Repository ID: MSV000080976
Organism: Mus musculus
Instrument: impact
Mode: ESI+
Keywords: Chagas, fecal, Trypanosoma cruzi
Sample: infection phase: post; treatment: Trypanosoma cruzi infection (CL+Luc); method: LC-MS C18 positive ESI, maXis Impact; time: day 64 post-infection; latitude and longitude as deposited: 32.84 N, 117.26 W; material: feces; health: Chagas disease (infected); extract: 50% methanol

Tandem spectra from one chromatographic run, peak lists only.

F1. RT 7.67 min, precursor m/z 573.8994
strong (>30%): 433.242 117.095 491.283 103.047 571.367 175.138 233.176 99.083 237.225 375.201 219.217 547.868 570.885 269.256 547.382 570.381 157.128 161.086 429.290 108.091 549.324 291.217

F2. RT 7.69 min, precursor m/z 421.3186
strong (>30%): 165.095
medium (5-30%): 205.126 147.121 166.098 105.077 201.164 137.102 177.096 159.121 161.138 145.105 109.108 107.089 123.047 173.134 149.100 206.132 187.152 175.150 165.067
weak (<5%): 135.122 157.108 137.063 189.171 191.111 95.093 189.134 179.113

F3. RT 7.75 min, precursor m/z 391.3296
strong (>30%): 123.049
medium (5-30%): 163.080 149.065 137.064 389.254 164.082 107.092 124.054 83.093 223.154

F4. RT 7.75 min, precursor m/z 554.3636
strong (>30%): 554.356
weak (<5%): 447.258 117.062 175.137 133.094 117.098 525.359

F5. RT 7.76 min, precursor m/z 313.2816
strong (>30%): 95.091 81.076 109.106 121.106 133.106 83.091 135.123 93.075 107.091 97.107 119.090 149.137
medium (5-30%): 147.121 161.137 105.075 163.153 123.121 69.076 91.060 79.061 175.152 111.085 245.232 189.168 97.070 125.102 67.061 263.242

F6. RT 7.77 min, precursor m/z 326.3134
strong (>30%): 308.298 309.283 95.091 135.122 93.075
medium (5-30%): 107.090 109.106 121.107 97.107 83.092 149.138 62.067 81.077 247.242 265.256 79.059 310.286 69.077 122.109 123.123 191.181 97.067 91.060
weak (<5%): 67.060 111.086 308.253 284.307 111.123

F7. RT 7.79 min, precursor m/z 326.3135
strong (>30%): 308.297 309.286 121.106 95.091 135.121 83.091
medium (5-30%): 81.076 97.107 93.076 107.091 310.291 62.067 109.107 69.076 326.310 79.061 123.123 149.136 247.246 265.255 97.070 67.061
weak (<5%): 139.117 111.085 96.095 111.121 153.132

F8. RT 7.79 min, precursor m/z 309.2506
strong (>30%): 179.148 151.116 135.120 93.075 95.091
medium (5-30%): 109.105 81.076 121.106 277.221 107.090 79.061 91.060 161.138 119.091 133.108 83.054 97.071 163.118 153.133 149.138 105.076 107.054 131.090 137.099 147.122 165.133 167.112 121.034

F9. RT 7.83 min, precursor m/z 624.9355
strong (>30%): 622.030
medium (5-30%): 623.033 540.007 117.096 175.137
weak (<5%): 103.044

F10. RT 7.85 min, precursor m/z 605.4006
strong (>30%): 165.095 175.136 117.096 549.324 103.044 433.244
medium (5-30%): 375.203 491.283 576.394 87.050 447.295 389.258 603.401 214.051 313.201 576.880 157.127 603.344 431.387 108.092 233.174 376.202 492.285 176.142 434.242 161.083 429.287 371.244

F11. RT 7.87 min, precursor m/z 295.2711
strong (>30%): 95.091 81.076 133.106 109.106 147.122 245.230 119.090 105.075 83.091 161.137 93.076 107.091 123.122 97.106 121.106 135.122 91.060
medium (5-30%): 175.153 79.060 149.137 69.076 97.071 67.061 189.168 163.153 263.240 137.101 137.137

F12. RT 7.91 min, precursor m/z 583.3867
strong (>30%): 117.096 554.377 389.219 175.138 117.059 505.296 447.268 233.176 555.375 331.176 339.289 157.106 563.345 108.093 255.161 554.871 145.092
medium (5-30%): 545.365 331.217 505.332 313.165 99.083 186.112 175.099 371.242 140.077 564.346 95.090

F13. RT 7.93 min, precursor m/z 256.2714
strong (>30%): 88.081 102.097
medium (5-30%): 116.112 186.188 130.126 144.141 172.174 100.082 74.067 95.092 200.208 103.102 111.084 158.159

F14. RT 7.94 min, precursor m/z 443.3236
strong (>30%): 151.080 191.110 205.127
medium (5-30%): 165.097 152.082 190.091 133.106 147.120 443.330 177.093 192.112 107.090 93.074
weak (<5%): 135.120 163.150 136.079 149.140 237.189

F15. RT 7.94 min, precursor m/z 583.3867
strong (>30%): 447.261 554.373 117.096 505.298 145.093 389.217 117.058 563.338 339.290 554.877 175.136 87.052 146.064
medium (5-30%): 233.176 131.077 564.355 429.247 157.108 390.224 313.162 506.308 371.244

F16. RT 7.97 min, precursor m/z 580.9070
strong (>30%): 145.091 117.097 339.291 175.138 563.350 554.369 554.883 577.392 131.075 157.123 578.392 125.101 389.211
medium (5-30%): 395.351 409.338 505.300 371.220 447.290 447.253

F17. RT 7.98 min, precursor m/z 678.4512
strong (>30%): 117.097 175.137 157.125 99.086
medium (5-30%): 103.044 233.177 463.250 108.091 313.202 347.170 521.296 87.050 675.452 649.432 579.336 389.253 405.209 637.378 255.161 176.140 371.243 115.082 81.036 137.113 429.288 131.076 186.127 649.944

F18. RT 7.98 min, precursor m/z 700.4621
strong (>30%): 117.096 175.137 157.110 389.254 186.128 313.201 623.363 233.179 157.126 681.405 671.447 103.043 391.201
medium (5-30%): 447.296 565.325 507.279 133.093 449.240 215.146 115.081 682.404 291.222 331.211 187.101 505.337 87.052 158.079 371.243

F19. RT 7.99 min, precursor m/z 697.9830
strong (>30%): 694.462 175.137 117.096 694.969 233.178 99.085
medium (5-30%): 157.106 333.155 447.295 108.089 565.324 103.043 186.130 449.239 695.468 331.210 681.406 118.100 391.196 623.366 115.079 313.200 235.118 505.336 87.049 695.513 157.126 371.246

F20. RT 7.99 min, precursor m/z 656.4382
strong (>30%): 117.096 175.136 233.179 103.044 87.050 157.129 627.422
medium (5-30%): 627.924 535.309 313.198 99.088 389.255 108.091 361.181 291.222 651.399 477.268 447.291 593.344 115.079 157.110 505.342 186.129 234.182 419.234 331.208 536.327 596.381

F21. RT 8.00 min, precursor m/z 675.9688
strong (>30%): 117.096 175.137 108.091 103.044 405.211 672.452 233.176 157.127 186.127 313.203 389.253
medium (5-30%): 521.294 637.376 347.170 579.326 87.047 649.431 291.219 463.252 115.079 163.101 673.459 674.468 133.091 215.153 331.209 522.305 672.961

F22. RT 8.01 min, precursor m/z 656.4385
strong (>30%): 175.137 117.096 233.180 157.126 419.231 627.426 103.044 593.346 99.086
medium (5-30%): 651.394 361.188 157.108 313.204 535.308 87.051 389.252 108.093 627.924 477.268 186.128 447.294 487.327 137.113 505.338 331.208 176.140 59.057 147.071

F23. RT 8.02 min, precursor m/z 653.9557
strong (>30%): 117.096 175.138 233.178 103.046 157.108 186.127 593.352 389.254
medium (5-30%): 535.310 651.393 87.050 477.272 99.086 650.433 147.069 447.302 627.918 331.211 419.228 205.111 361.187 627.423 108.092 131.075 115.081 119.075 505.333 79.070

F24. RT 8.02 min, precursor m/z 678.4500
strong (>30%): 117.096 175.136 103.045 463.254 157.107 637.377 233.179 405.218 115.081 389.255 447.302 579.332 313.203 99.085 87.050
medium (5-30%): 649.943 347.173 675.455 505.340 291.217 331.210 649.435 255.162 521.284 131.078 676.443 186.129 81.038

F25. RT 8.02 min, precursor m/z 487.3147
strong (>30%): 197.085
medium (5-30%): 231.106 198.087 95.091 235.097 109.110 149.137 237.126 123.123 203.110 107.092 485.391 105.074 484.379 485.326 133.104 263.130 181.092 121.108 191.074 223.097 299.171
weak (<5%): 147.120 217.090 161.136 195.103 135.121 137.063

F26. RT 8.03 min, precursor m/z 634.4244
strong (>30%): 117.096 175.138 433.242 87.049 607.368 605.413 549.326 108.091 103.044 157.126 389.255 491.282 233.179
medium (5-30%): 605.907 313.204 631.406 447.295 375.204 99.087 505.341 371.245 631.455 291.223 186.128 137.111 632.429 115.081 317.164

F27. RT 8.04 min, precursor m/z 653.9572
strong (>30%): 117.096 175.138 650.437 477.273 157.129 103.045 593.356 651.390
medium (5-30%): 313.201 419.229 115.080 627.931 157.107 361.188 205.111 99.084 233.180 535.314 650.936 303.144 652.419 420.230 505.341 108.092 215.153 627.422 255.161 594.364

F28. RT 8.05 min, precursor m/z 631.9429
strong (>30%): 117.096 175.138 375.200 491.282 607.366 233.180 103.045 433.243 549.327 161.085
medium (5-30%): 157.126 99.086 186.125 605.402 313.203 115.081 87.050 628.923 389.253 447.300 628.428 317.161 137.112 108.093 605.904 550.332 331.212 629.438

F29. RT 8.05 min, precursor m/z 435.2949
strong (>30%): 113.006 169.030
medium (5-30%): 109.105 287.199 135.120 81.075 95.091 433.322 131.017 121.106 170.030

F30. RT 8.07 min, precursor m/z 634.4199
strong (>30%): 634.411
weak (<5%): 175.137 549.326 117.098 433.242 233.179 103.045 389.254 607.370 491.281 313.202 631.454 605.402 375.203 157.128 605.906 186.127 331.213 371.242 108.092 631.407 447.300 632.447 608.371 606.412 353.221 89.066 291.225

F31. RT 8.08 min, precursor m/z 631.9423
strong (>30%): 117.096 175.138 433.239 103.046 233.178 375.203 628.426 549.321 389.252 157.129 607.365 629.438 115.080 161.086 313.207 628.923 137.109 491.276 186.130 605.406 99.086
medium (5-30%): 605.924 133.091 447.297 317.159 255.161 576.715 550.326

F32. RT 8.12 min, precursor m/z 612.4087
strong (>30%): 583.394 117.096 175.137 447.300 447.256 255.159 505.307 389.252 583.897 609.346 331.211 279.236 389.218 563.329 233.178 313.200 429.289 87.050
medium (5-30%): 157.125 545.375 117.060 99.086 137.110 157.112 184.075 331.166 186.129 175.099

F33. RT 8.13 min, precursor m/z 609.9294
strong (>30%): 117.097 583.399 175.138 389.216 447.257 157.128 583.891 563.349 331.217 117.060 606.905 331.173 186.122 505.304
medium (5-30%): 506.304 99.087 255.158 371.214 606.410 175.099 115.083 87.052 157.110 233.178 607.443 101.100 118.099 131.075

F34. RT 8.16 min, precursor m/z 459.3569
strong (>30%): 165.096
medium (5-30%): 166.099 457.349 205.124 149.100 177.095 95.092 191.111 441.344 457.274 231.142 413.345 137.102
weak (<5%): 457.310 109.106 203.110

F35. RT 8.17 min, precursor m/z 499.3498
strong (>30%): 497.360 497.330 481.329 497.278
medium (5-30%): 321.272 496.322

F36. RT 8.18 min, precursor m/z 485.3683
strong (>30%): 483.384
medium (5-30%): 482.372

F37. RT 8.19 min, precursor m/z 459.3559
strong (>30%): 165.096 457.354
medium (5-30%): 457.283 166.100 149.137 109.107 121.106 175.149 205.128 149.099 135.124 197.089 177.134 177.095 191.114 459.358 133.107 137.137 165.056 153.130

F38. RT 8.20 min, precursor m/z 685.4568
strong (>30%): 117.095 175.139 651.394 419.229 477.269 535.312 233.179 389.256 313.205 108.091 157.125 103.044 87.050
medium (5-30%): 593.354 186.130 99.087 447.294 115.082 652.390 303.144 361.183 205.112 81.037 255.156 390.263 331.215 371.243 131.077

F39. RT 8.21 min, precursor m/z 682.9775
strong (>30%): 117.096 175.137 233.179 87.049 477.271 103.044
medium (5-30%): 361.188 157.128 535.309 108.091 593.350 651.401 186.128 313.202 99.084 447.295 419.227 115.082 371.243 389.255 679.459 331.208 594.359 157.107 147.072 291.219 205.112 59.058

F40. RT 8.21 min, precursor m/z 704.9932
strong (>30%): 117.097 175.138 701.470 233.179 115.080 695.431 701.975 87.051 405.209 157.109 157.126
medium (5-30%): 637.375 389.255 463.254 579.338 108.090 103.045 133.090 81.038 447.297 331.209 186.128 137.114 703.456 291.218 678.447 703.420 521.299

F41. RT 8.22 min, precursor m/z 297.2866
strong (>30%): 135.122 121.106 107.091 149.139 97.107 95.091 83.092 247.247 109.107 93.076
medium (5-30%): 163.153 81.076 69.076 79.060 265.258 97.069 111.086 153.133 139.118 111.122 123.122 177.168 122.110 91.060 125.102 191.185 167.148 83.056

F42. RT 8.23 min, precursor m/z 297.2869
strong (>30%): 135.122 149.138 121.106 93.075 107.091 83.092 95.091 97.107 97.071 109.106 81.077 69.077 163.153 111.085
medium (5-30%): 247.247 139.116 79.060 265.255 153.133 111.123 177.169 125.101 67.062 123.122 191.184 136.125 122.109 105.052

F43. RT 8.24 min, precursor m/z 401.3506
strong (>30%): 109.070 97.070 401.345 383.333
medium (5-30%): 299.241 123.085 384.338 135.121 147.121 177.132 365.322 110.073 159.122 149.138 121.106 161.137 109.106 95.091 123.121 271.209 119.091 175.153 133.107 163.117 107.091 81.076 213.168 173.139

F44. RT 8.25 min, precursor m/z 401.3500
strong (>30%): 109.070 97.070 401.345
medium (5-30%): 383.334 123.086 299.241 135.122 95.091 121.106 147.122 109.107 365.324 149.137 81.076 110.074 161.137 177.132 159.122 133.106 107.091 384.337 145.106 119.091 271.209 123.122 163.117 175.153 173.137

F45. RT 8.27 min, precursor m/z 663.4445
strong (>30%): 117.096 175.138 103.045 157.109 491.281 661.461 549.323 389.250 607.366 233.179 375.200 505.334 99.086 313.201 634.429 433.244
medium (5-30%): 108.091 447.296 661.356 660.427 299.147 118.098 563.376 331.212 608.373 215.147 161.086 179.102

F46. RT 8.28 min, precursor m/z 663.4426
strong (>30%): 663.433
medium (5-30%): 117.096 175.137
weak (<5%): 661.462 99.086 389.252 447.297 375.200 157.111 634.930 549.320 103.043 634.422 233.178 433.243 186.132 505.335 255.161 313.203 607.368 108.092 87.050 115.078 660.427 331.211 371.244 314.205 317.163

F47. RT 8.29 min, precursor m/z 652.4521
strong (>30%): 117.096 103.044 175.137 649.411 491.279 233.177 607.366 115.080 375.205 650.065 433.240 99.086 549.330
medium (5-30%): 505.341 389.254 596.395 492.289 337.284 550.332 157.127 650.409 186.129 649.910 331.207 219.127 87.049 648.932 419.266

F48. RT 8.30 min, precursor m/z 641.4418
strong (>30%): 117.097 175.138 621.386 505.303 157.124 563.339 612.914 117.060 447.260 612.417 99.086 157.111 389.217
medium (5-30%): 186.126 233.180 87.050 389.257 331.216 108.092 291.226 115.079 175.102 131.076 639.425 313.205 371.244 331.182 133.093

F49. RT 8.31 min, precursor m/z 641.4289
strong (>30%): 117.096 447.258 175.136 612.419 621.379 612.915 117.060 563.341 505.296 389.247 389.219 157.127 99.085
medium (5-30%): 233.180 157.109 331.212 613.421 87.049 331.177 186.112 361.223 175.103 81.038 313.203 449.264 535.342 313.165 419.267

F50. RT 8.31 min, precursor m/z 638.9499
strong (>30%): 117.096 447.256 175.138 612.414 157.127 612.917 389.253 233.181 117.061 389.216 621.390
medium (5-30%): 371.243 505.302 313.203 563.351 157.112 115.080 637.391 635.431 635.741 331.175 79.070 186.129 255.162 622.378 108.090 603.403 175.099

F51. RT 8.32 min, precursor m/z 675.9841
strong (>30%): 131.076 175.138 641.418 117.096 674.422 99.085 641.919
medium (5-30%): 642.417 157.128 673.456 233.177 389.228 535.303 115.079 177.115 461.272 191.128 651.391 593.346 103.045 103.081
